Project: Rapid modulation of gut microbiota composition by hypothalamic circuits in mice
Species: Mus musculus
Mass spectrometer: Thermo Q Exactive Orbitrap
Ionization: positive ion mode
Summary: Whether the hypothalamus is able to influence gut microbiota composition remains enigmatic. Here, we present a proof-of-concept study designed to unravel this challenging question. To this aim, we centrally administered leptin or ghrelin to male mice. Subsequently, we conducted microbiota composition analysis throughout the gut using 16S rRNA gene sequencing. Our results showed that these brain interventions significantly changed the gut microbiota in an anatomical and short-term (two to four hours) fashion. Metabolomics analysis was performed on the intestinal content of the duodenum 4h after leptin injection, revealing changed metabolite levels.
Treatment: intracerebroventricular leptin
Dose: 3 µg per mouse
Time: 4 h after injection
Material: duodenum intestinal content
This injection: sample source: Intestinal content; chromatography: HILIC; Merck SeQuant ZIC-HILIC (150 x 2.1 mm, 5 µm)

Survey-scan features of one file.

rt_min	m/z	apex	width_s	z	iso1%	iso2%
1.48	258.1697	7.1e5	20	-	-	-
1.48	358.1790	7.0e5	16	-	-	-
1.48	392.2173	4.7e5	13	-	-	-
1.48	231.1337	4.4e5	16	-	-	-
1.48	176.0375	3.4e5	13	-	-	-
1.48	146.0812	3.4e5	16	-	-	-
1.48	144.0655	2.4e5	16	-	-	-
1.48	288.1551	1.6e5	20	-	-	-
1.48	123.0905	1.4e5	26	-	-	-
1.48	118.0651	1.0e5	20	-	-	-
1.53	79.0412	1.8e6	13	-	-	-
1.53	164.0817	1.7e6	13	-	-	-
1.53	279.1370	1.7e6	13	-	-	-
1.53	344.2174	1.6e6	16	-	-	-
1.53	119.0605	1.6e6	13	-	-	-
1.53	344.2611	1.4e6	10	-	-	-
1.53	149.0743	1.3e6	13	-	-	-
1.53	376.1895	1.2e6	10	-	-	-
1.53	132.0655	9.9e5	16	-	-	-
1.53	453.3068	9.0e5	13	-	-	-
1.53	80.0493	8.0e5	13	-	-	-
1.53	344.2276	5.5e5	10	-	-	-
1.53	390.2052	5.3e5	16	-	-	-
1.53	206.1386	4.3e5	13	-	-	-
1.53	215.1388	4.1e5	13	-	-	-
1.53	503.2868	3.4e5	10	-	-	-
1.53	115.0501	3.0e5	13	-	-	-
1.53	461.2422	2.8e5	10	-	-	-
1.53	156.1382	2.6e5	20	-	-	-
1.53	370.2336	1.8e5	16	-	-	-
1.53	498.3774	1.2e5	23	-	-	-
1.53	358.2773	1.2e5	23	-	-	-
1.53	200.1280	1.0e5	29	-	-	-
1.59	358.2331	1.4e6	16	1	18	-
1.59	443.2861	1.1e6	13	1	23	-
1.59	469.3016	8.7e5	33	1	25	-
1.59	441.3067	8.6e5	16	-	-	-
1.59	362.1738	7.6e5	16	-	-	-
1.59	376.2229	6.7e5	20	-	-	-
1.59	401.2385	6.5e5	20	-	-	-
1.59	439.2912	6.1e5	13	-	-	-
1.59	217.1181	5.2e5	16	-	-	-
1.59	325.2117	3.1e5	13	-	-	-
1.59	83.0661	6.5e4	88	-	-	-
1.64	152.1070	1.5e6	16	-	-	-
1.64	302.1707	1.1e6	10	-	-	-
1.64	377.2276	9.6e5	13	-	-	-
1.64	406.2331	9.4e5	16	-	-	-
1.64	388.2536	5.4e5	20	-	-	-
1.64	126.0913	2.7e5	16	-	-	-
1.64	404.1843	2.5e5	10	-	-	-
1.64	260.1678	1.8e5	20	-	-	-
1.64	802.6759	1.7e5	10	-	-	-
1.64	474.2814	1.7e5	26	-	-	-
1.64	83.0536	6.7e4	109	-	-	-
1.69	340.0845	1.6e6	13	-	-	-
1.69	139.0502	1.5e6	10	-	-	-
1.69	187.1076	1.4e6	13	-	-	-
1.69	340.2227	1.3e6	13	-	-	-
1.69	401.1849	1.2e6	10	-	-	-
1.69	256.1024	1.1e6	10	-	-	-
1.69	357.1110	1.1e6	13	-	-	-
1.69	246.1520	8.6e5	20	-	-	-
1.69	404.2275	7.1e5	10	-	-	-
1.69	193.1586	5.7e5	20	-	-	-
1.69	183.0764	4.8e5	13	-	-	-
1.69	229.1545	4.0e5	13	-	-	-
1.69	455.2858	3.4e5	16	-	-	-
1.69	299.1387	2.8e5	13	-	-	-
1.69	202.1072	2.4e5	23	-	-	-
1.69	135.1167	1.5e5	20	-	-	-
1.69	459.2266	1.5e5	13	-	-	-
1.69	176.1135	5.6e4	23	-	-	-
1.75	417.2160	2.0e6	10	-	-	-
1.75	363.2122	1.4e6	10	-	-	-
1.75	348.1584	8.5e5	10	-	-	-
1.75	542.3545	6.9e5	13	-	-	-
1.75	243.1701	6.2e5	10	-	-	-
1.75	484.3629	6.1e5	13	1	26	-
1.75	227.1752	4.9e5	10	-	-	-
1.75	373.2215	4.8e5	13	-	-	-
1.75	487.3121	2.5e5	16	-	-	-
1.75	328.1863	1.6e5	20	-	-	-
1.75	448.2647	1.5e5	36	-	-	-
1.75	232.1367	6.7e4	13	-	-	-
1.80	261.1443	1.5e6	10	-	-	-
1.80	346.1968	1.3e6	13	-	-	-
1.80	154.0498	7.6e5	13	-	-	-
1.80	290.1165	6.7e5	13	-	-	-
1.80	432.2797	3.5e5	16	-	-	-
1.80	483.3173	2.7e5	26	-	-	-
1.80	357.2122	2.0e5	26	-	-	-
1.80	301.1754	1.5e5	16	-	-	-
1.80	447.2262	8.3e4	26	-	-	-
1.86	262.1646	1.6e6	10	-	-	-
1.86	464.3001	8.8e5	13	-	-	-
1.86	326.2070	7.5e5	13	1	14	-
1.86	178.0896	6.5e5	13	-	-	-
1.86	356.2175	3.1e5	20	-	-	-
1.86	227.1388	2.6e5	16	-	-	-
